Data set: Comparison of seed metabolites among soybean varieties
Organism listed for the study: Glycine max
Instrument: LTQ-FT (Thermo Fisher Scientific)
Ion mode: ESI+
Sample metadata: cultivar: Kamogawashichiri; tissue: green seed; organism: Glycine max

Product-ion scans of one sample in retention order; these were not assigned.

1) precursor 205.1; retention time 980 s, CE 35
++++ [50-100%]: [188.1]
++ [4-15%]: [189.2]

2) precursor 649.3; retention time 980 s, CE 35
++++ [50-100%]: [205.1]
+++ [15-50%]: [188.2]

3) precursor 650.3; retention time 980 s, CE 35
++++ [50-100%]: [205.1]
+++ [15-50%]: [188.1]
++ [4-15%]: [206.1]

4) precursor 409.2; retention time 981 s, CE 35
++++ [50-100%]: [205.1]
+++ [15-50%]: [188.1]

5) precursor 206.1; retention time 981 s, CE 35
++++ [50-100%]: [188.1]
++ [4-15%]: [189.1]

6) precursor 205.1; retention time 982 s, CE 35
++++ [50-100%]: [188.1]
++ [4-15%]: [189.1]

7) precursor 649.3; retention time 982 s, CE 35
++++ [50-100%]: [205.1]
+++ [15-50%]: [188.1]

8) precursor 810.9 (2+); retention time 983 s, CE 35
++++ [50-100%]: [680.2, 736.6]
+++ [15-50%]: [722.7, 737.6, 1164.6]
++ [4-15%]: [665.9, 666.6, 727.7, 787.9, 788.6, 793.2, 794.1, 994.6, 1065.6, 1066.5, 1165.6, 1221.7, 1222.6]

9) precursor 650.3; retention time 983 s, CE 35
++++ [50-100%]: [205.1]
+++ [15-50%]: [188.2]
++ [4-15%]: [206.2]

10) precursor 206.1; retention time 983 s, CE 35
++++ [50-100%]: [188.1]
++ [4-15%]: [189.2]

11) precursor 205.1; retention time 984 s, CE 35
++++ [50-100%]: [188.1]
++ [4-15%]: [189.2]

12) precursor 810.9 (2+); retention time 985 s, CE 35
++++ [50-100%]: [736.7]
+++ [15-50%]: [666.2, 679.8, 680.6, 737.7, 1164.6]
++ [4-15%]: [681.5, 722.5, 723.2, 727.8, 788.0, 788.8, 793.6, 1065.7, 1066.8, 1165.7, 1166.7, 1221.7, 1222.7]

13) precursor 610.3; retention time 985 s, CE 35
++++ [50-100%]: [397.4, 448.3]
+++ [15-50%]: [398.4, 449.3, 577.3]
++ [4-15%]: [195.2, 236.3, 365.2, 366.3, 368.2, 395.4, 396.3, 436.1, 447.4, 578.4]

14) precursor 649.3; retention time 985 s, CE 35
++++ [50-100%]: [188.3, 205.1]
+++ [15-50%]: [444.9]
++ [4-15%]: [189.3, 293.5, 327.3, 344.2, 431.5, 440.0, 451.2, 476.3, 488.6, 525.7, 557.1, 560.1, 567.4, 568.4, 577.6, 597.4, 604.1, 632.6]

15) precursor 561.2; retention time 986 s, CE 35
++++ [50-100%]: [205.2]
+++ [15-50%]: [188.2]
++ [4-15%]: [501.4, 533.5, 544.5]

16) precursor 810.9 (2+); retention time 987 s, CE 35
++++ [50-100%]: [680.2, 736.4, 737.1]
+++ [15-50%]: [666.2, 681.1, 722.6, 788.2, 1065.5, 1164.6, 1165.6, 1221.6]
++ [4-15%]: [667.0, 671.6, 723.6, 727.8, 738.1, 792.9, 793.6, 794.3, 994.5, 995.6, 1066.7, 1166.6, 1222.8]

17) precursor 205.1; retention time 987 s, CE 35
++++ [50-100%]: [188.1]
++ [4-15%]: [186.0, 189.1]

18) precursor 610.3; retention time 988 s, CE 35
++++ [50-100%]: [397.3, 448.2]
+++ [15-50%]: [195.2, 398.4, 449.2, 577.3]
++ [4-15%]: [236.2, 365.2, 366.3, 368.4, 436.2, 437.2, 578.4, 592.4]

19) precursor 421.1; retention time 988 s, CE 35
++++ [50-100%]: [288.9, 307.0]
+++ [15-50%]: [163.0, 271.0, 385.1]
++ [4-15%]: [127.0, 145.1, 205.1, 273.3, 277.1, 288.1, 354.8, 402.4, 403.2, 411.0]

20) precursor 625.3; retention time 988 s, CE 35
++++ [50-100%]: [413.2, 607.3]
+++ [15-50%]: [593.4, 608.4]
++ [4-15%]: [381.4, 395.4, 396.4, 411.3, 414.4, 421.0, 448.1, 594.5]

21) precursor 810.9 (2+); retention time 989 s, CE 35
++++ [50-100%]: [680.2, 736.6]
+++ [15-50%]: [666.1, 737.5, 1164.6]
++ [4-15%]: [667.0, 681.0, 722.7, 723.4, 727.8, 788.1, 793.3, 994.6, 1065.6, 1066.5, 1165.6, 1166.8, 1221.7, 1222.7]

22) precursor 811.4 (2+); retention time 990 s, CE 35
++++ [50-100%]: [680.1, 736.6]
+++ [15-50%]: [737.7, 1164.6]
++ [4-15%]: [666.1, 681.1, 722.6, 787.9, 788.6, 793.1, 994.6, 1065.5, 1066.5, 1165.7, 1221.6, 1222.7]

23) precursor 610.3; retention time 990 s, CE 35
++++ [50-100%]: [397.3, 448.2]
+++ [15-50%]: [398.4, 449.3, 577.3]
++ [4-15%]: [195.2, 236.3, 365.2, 366.4, 368.3, 396.3, 436.3, 450.3, 578.3]

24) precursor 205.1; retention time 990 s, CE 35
++++ [50-100%]: [188.1]
++ [4-15%]: [158.2, 186.1, 189.1]

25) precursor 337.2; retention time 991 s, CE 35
++++ [50-100%]: [234.2, 252.0, 319.2]
++ [4-15%]: [235.3, 253.1, 320.4]

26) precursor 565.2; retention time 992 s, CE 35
++++ [50-100%]: [433.1]

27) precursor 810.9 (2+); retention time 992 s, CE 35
++++ [50-100%]: [736.7]
+++ [15-50%]: [666.1, 679.9, 680.6, 737.6, 788.1, 1164.6]
++ [4-15%]: [722.5, 723.1, 727.7, 788.9, 794.0, 994.6, 1065.6, 1066.8, 1165.7, 1221.7, 1222.6]

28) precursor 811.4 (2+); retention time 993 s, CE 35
++++ [50-100%]: [679.9, 680.6, 736.4, 737.1]
+++ [15-50%]: [666.2, 722.7, 788.3, 1065.6, 1164.7, 1165.6, 1221.6]
++ [4-15%]: [308.3, 667.0, 681.4, 727.7, 738.1, 793.3, 794.2, 994.6, 995.7, 1066.6, 1166.6, 1222.7]

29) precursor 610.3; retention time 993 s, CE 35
++++ [50-100%]: [397.3, 448.3]
+++ [15-50%]: [398.4, 449.3, 577.4]
++ [4-15%]: [195.1, 236.2, 365.3, 368.3, 396.3, 436.3, 578.4, 592.5]

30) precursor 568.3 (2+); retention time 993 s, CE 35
++++ [50-100%]: [227.2]
+++ [15-50%]: [209.3, 401.3, 435.1, 735.4, 736.6, 836.5]
++ [4-15%]: [191.3, 228.2, 388.6, 402.5, 433.4, 434.3, 456.3, 837.6]
